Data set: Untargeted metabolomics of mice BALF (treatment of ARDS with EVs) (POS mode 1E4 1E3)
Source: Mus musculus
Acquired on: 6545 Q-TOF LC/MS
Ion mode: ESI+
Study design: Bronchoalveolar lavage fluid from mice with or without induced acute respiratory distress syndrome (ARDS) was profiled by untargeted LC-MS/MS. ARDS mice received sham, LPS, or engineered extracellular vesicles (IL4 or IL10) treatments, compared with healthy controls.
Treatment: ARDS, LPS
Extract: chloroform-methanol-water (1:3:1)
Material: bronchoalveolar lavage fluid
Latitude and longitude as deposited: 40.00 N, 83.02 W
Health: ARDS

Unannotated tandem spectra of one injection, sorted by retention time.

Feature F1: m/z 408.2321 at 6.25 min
strong (>30%): 295.148
medium (5-30%): 182.069 249.141 343.822 294.919 296.045 339.831 248.095 237.116 371.148 199.062 321.853 339.879 326.902 341.143
weak (<5%): 277.001 303.821 408.226 376.197 372.801 190.940 390.018 295.059

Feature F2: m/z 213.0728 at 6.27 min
strong (>30%): 213.072
medium (5-30%): 180.944 195.042 194.960 195.102 181.047 147.968
weak (<5%): 180.977 194.940 115.093 194.989 162.936 194.872 194.841 194.044 184.964

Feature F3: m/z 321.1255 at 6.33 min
strong (>30%): 277.094 233.069 321.125 189.043
medium (5-30%): 303.139 145.018 256.878 259.080 270.910 215.053 289.125 284.874 269.916 266.915 259.114
weak (<5%): 171.027 274.878 97.996 284.907 221.895 204.898 111.976 234.068 98.973 302.915 223.091 201.064 121.027 247.080 300.874 252.907 276.047 277.759 266.960 258.942 255.903

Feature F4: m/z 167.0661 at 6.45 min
strong (>30%): 88.952 120.953 84.959 106.974 105.010
medium (5-30%): 81.034 106.986 118.988 61.038 72.987 108.995 104.956 76.952 135.018 102.931 70.978 122.968 136.982 149.022 124.948 121.006 120.984 121.953 148.996 136.012 74.932 90.992 148.958
weak (<5%): 59.056 122.947 73.006 58.944 74.942 107.916 59.005 103.095

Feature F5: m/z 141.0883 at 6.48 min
strong (>30%): 122.946 76.926 94.959 58.952
medium (5-30%): 122.911 80.943 94.063 79.013
weak (<5%): 108.977

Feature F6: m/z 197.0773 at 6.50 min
strong (>30%): 68.982 91.053 103.010 116.906 148.964 131.006 168.879 147.906 165.023 84.960 164.963 147.040 134.997 56.965 161.016 150.996
medium (5-30%): 189.995 130.956 167.031 178.909 152.864 132.898 168.905
weak (<5%): 118.922 84.985 91.101 179.001

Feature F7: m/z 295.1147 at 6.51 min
strong (>30%): 295.114 212.943
medium (5-30%): 244.972 207.100 226.958 172.934 258.943 237.165 230.958 232.869 230.916 194.863 216.936 262.978 212.879 180.942 198.933 119.990 230.886 235.153 233.114 249.106 244.879 186.989 276.860 235.038 175.862 276.905 276.921 168.981 231.046
weak (<5%): 277.149 226.922 245.962 156.883 196.943

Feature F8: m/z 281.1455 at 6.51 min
strong (>30%): 281.147 230.955
medium (5-30%): 212.945 216.941 244.972 142.937 84.957 216.967 209.875 161.077 198.930 218.898 98.917 182.929
weak (<5%): 218.864 205.085 263.125 199.932 84.042 272.869 216.883 244.922 233.066 235.049 202.907 151.007 252.946 177.960 160.002 212.849 85.964 160.985 196.131 199.895 220.128 184.994

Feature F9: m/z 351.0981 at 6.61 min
strong (>30%): 277.095
medium (5-30%): 233.068 319.133 215.027 176.879 249.873
weak (<5%): 181.978 300.893 147.041 351.094 204.884 290.873 296.901 305.020 250.834 83.009 229.099

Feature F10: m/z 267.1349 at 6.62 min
strong (>30%): 239.148 234.946
medium (5-30%): 248.962 234.908 205.107 177.110 249.000 225.886 230.946 223.006 134.937 191.066
weak (<5%): 179.793 240.959 237.206 239.787 248.918 249.911 233.836 249.123 248.897

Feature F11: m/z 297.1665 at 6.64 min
strong (>30%): 264.852 280.926 264.929 279.883 278.959 264.881 265.969 278.908 287.876 272.924 278.893 264.977 223.093 278.932
medium (5-30%): 264.823 286.887 239.057 278.849 253.905 260.891 261.994 279.076 246.857 199.018 279.144 237.018 265.146 272.249 246.823
weak (<5%): 79.038

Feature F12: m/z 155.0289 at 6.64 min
strong (>30%): 95.008
medium (5-30%): 90.903 123.001 92.992 90.978 106.952 75.002 118.920
weak (<5%): 64.998 102.997 84.960 104.955 109.023 97.061 124.964 58.953 76.996 79.053
